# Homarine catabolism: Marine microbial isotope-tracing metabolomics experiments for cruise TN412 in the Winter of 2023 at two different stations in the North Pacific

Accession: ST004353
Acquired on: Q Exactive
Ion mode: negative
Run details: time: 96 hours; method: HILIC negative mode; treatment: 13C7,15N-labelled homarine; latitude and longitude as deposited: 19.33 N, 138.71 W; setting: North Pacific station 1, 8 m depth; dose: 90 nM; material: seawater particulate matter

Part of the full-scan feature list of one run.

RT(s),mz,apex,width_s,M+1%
588,68.013,5.9e5,10,-
588,136.051,5.4e5,10,-
589,61.987,1.2e6,14,-
592,91.029,1.3e6,20,-
593,61.987,1.2e6,4,-
596,61.987,1.4e6,4,-
599,109.040,1.7e6,19,-
599,91.029,1.1e6,6,-
599,82.040,7.9e5,4,-
599,121.051,6.3e5,16,-
599,66.009,6.2e5,4,-
599,163.062,5.1e5,5,-
601,61.987,1.7e6,15,-
601,140.918,6.1e5,10,-
606,74.993,1.4e6,98,-
610,155.001,5.3e5,27,-
615,61.987,1.0e6,18,-
619,134.894,4.7e5,25,-
620,132.056,1.1e6,9,-
620,109.040,1.0e6,21,-
620,91.029,9.1e5,25,-
620,92.024,7.2e5,21,-
620,131.035,4.9e5,25,-
628,197.808,8.4e5,5,-
628,129.892,6.4e5,5,-
628,195.810,6.0e5,4,-
628,160.841,4.6e5,4,-
629,110.925,5.3e5,6,-
630,109.040,9.5e5,6,-
633,129.892,9.9e5,7,-
635,155.910,6.8e5,34,-
635,197.808,6.4e5,4,-
635,110.925,6.4e5,11,-
635,195.811,5.3e5,5,-
639,61.987,1.1e6,9,-
640,129.892,1.1e6,6,-
642,197.808,1.4e6,4,-
642,195.811,1.0e6,5,-
642,160.841,9.1e5,4,-
642,162.838,9.0e5,4,-
642,199.805,6.7e5,6,-
643,61.987,1.5e6,5,-
648,132.056,8.3e5,15,-
651,106.040,6.8e6,14,5
651,197.808,1.5e6,3,-
651,160.841,1.5e6,4,-
651,162.838,1.4e6,3,-
651,107.035,1.2e6,13,5
651,195.810,1.1e6,4,-
651,145.051,7.1e5,8,8
651,109.040,6.6e5,4,-
651,199.805,6.1e5,5,-
651,92.024,5.5e5,19,-
651,130.040,4.9e5,10,8
661,72.942,5.0e5,12,-
663,160.841,2.2e6,4,-
663,162.838,2.1e6,4,-
663,197.808,1.3e6,5,-
663,195.810,9.8e5,5,-
663,164.835,7.2e5,6,-
663,199.805,6.1e5,6,-
668,167.078,4.8e5,9,-
672,70.945,9.6e5,18,-
673,72.942,8.7e5,14,-
674,61.987,5.3e6,29,-
675,96.969,4.0e6,44,1
675,110.925,1.2e6,37,13
677,130.888,1.3e7,50,12
677,128.891,1.1e7,50,12
677,134.883,8.9e5,49,-
678,98.966,1.6e6,44,-
678,155.910,9.0e5,7,12
678,92.959,5.3e5,6,-
678,224.812,4.8e5,5,-
680,115.003,5.5e5,9,-
682,109.040,6.6e5,5,-
686,129.018,4.6e5,9,7
689,132.983,8.1e5,14,-
691,80.964,6.5e5,10,-
693,91.029,6.8e5,9,-
694,80.964,6.6e5,13,-
695,132.056,1.0e6,9,-
695,121.051,4.9e5,8,-
696,106.040,6.0e6,8,6
696,107.035,1.6e6,7,-
696,109.040,1.3e6,9,-
696,83.024,1.2e6,9,-
696,91.029,9.9e5,5,-
696,65.013,7.6e5,13,-
696,145.051,6.4e5,7,-
696,92.024,6.1e5,7,-
696,105.045,4.6e5,13,-
701,115.003,1.3e6,8,-
701,124.006,8.6e5,8,-
703,76.969,1.0e6,11,-
704,94.979,7.0e6,17,-
704,172.957,8.5e5,10,-
705,128.032,1.0e6,10,-
706,61.987,2.1e6,6,-
708,132.056,7.3e5,9,-
710,61.987,1.7e6,20,-
721,109.040,1.0e6,14,-
721,132.056,6.5e5,9,-
733,165.019,1.1e6,14,10
733,121.029,4.9e5,17,-
735,91.029,7.8e5,18,-
741,61.987,1.5e6,8,-
741,132.983,8.9e5,52,-
743,91.029,8.0e5,16,-
745,80.964,4.8e5,41,-
748,61.987,1.4e6,17,-
748,132.983,8.7e5,28,-
756,91.029,1.1e6,7,-
756,92.024,6.4e5,45,-
759,132.056,8.2e5,38,8
759,121.051,4.8e5,9,-
759,105.045,4.7e5,17,-
762,146.045,4.1e6,9,10
762,147.042,6.2e5,9,14
762,102.055,5.5e5,7,10
763,152.059,1.1e6,9,-
763,128.034,5.5e5,9,11
764,107.035,1.4e6,44,-
764,91.029,9.6e5,7,-
765,61.987,1.3e6,11,-
771,91.029,7.3e5,8,8
772,317.055,7.2e5,12,11
777,132.983,7.6e5,7,-
780,91.029,7.0e5,12,-
781,61.987,1.1e6,4,-
781,132.056,7.1e5,14,-
786,61.987,1.1e6,20,-
797,106.040,5.7e6,39,6
797,109.040,1.6e6,13,-
797,83.024,1.5e6,7,-
797,107.035,1.4e6,14,5
797,91.029,1.0e6,18,-
797,65.013,9.8e5,22,-
797,92.024,6.6e5,6,5
797,68.013,6.6e5,7,-
797,145.051,5.8e5,7,-
797,66.009,5.2e5,7,-
797,148.051,4.9e5,15,10
802,132.056,9.3e5,14,-
803,117.018,4.7e5,11,6
811,61.987,1.0e6,11,-
811,132.056,7.7e5,15,10
819,61.987,1.1e6,9,-
823,94.979,9.9e5,32,-
823,132.983,9.3e5,55,-
823,76.990,4.7e5,110,-
824,61.987,1.1e6,6,-
824,132.056,6.7e5,7,-
828,80.964,5.1e5,105,-
829,74.993,2.8e6,223,-
834,132.056,6.9e5,12,-
838,61.987,1.0e6,7,-
840,132.983,8.5e5,6,-
843,133.013,5.6e5,6,7
851,91.029,8.6e5,26,-
855,94.979,8.8e5,23,-
856,61.987,1.0e6,5,-
857,132.983,9.2e5,19,-
858,148.051,5.8e5,8,-
858,66.009,4.9e5,14,-
859,61.987,9.5e5,4,-
859,107.036,5.0e5,6,-
861,106.040,6.7e6,8,-
861,107.035,1.7e6,4,-
861,109.040,1.7e6,6,-
861,83.024,1.6e6,8,-
861,91.029,1.1e6,5,-
861,132.056,1.0e6,6,-
861,68.013,7.3e5,8,-
861,92.024,7.0e5,8,-
861,136.051,5.5e5,6,-
861,120.056,5.3e5,6,-
861,121.051,4.8e5,8,-
861,122.035,4.6e5,6,-
864,61.987,1.1e6,23,-
871,132.983,8.9e5,23,-
872,91.029,8.4e5,6,-
872,132.056,7.5e5,5,-
872,92.024,4.7e5,6,-
878,83.024,8.7e5,6,-
878,109.040,7.9e5,6,-
881,107.035,8.6e5,13,-
882,90.970,4.7e5,9,-
883,76.990,4.7e5,15,-
885,61.987,9.5e5,4,-
889,94.979,8.2e5,8,-
890,61.987,9.3e5,11,-
892,132.983,8.1e5,10,-
895,83.024,7.4e5,6,-
895,109.040,7.2e5,6,-
896,94.980,8.1e5,49,-
900,106.040,1.9e6,4,-
901,248.973,1.3e7,312,2
901,62.996,4.6e6,225,-
903,97.958,5.1e6,4,-
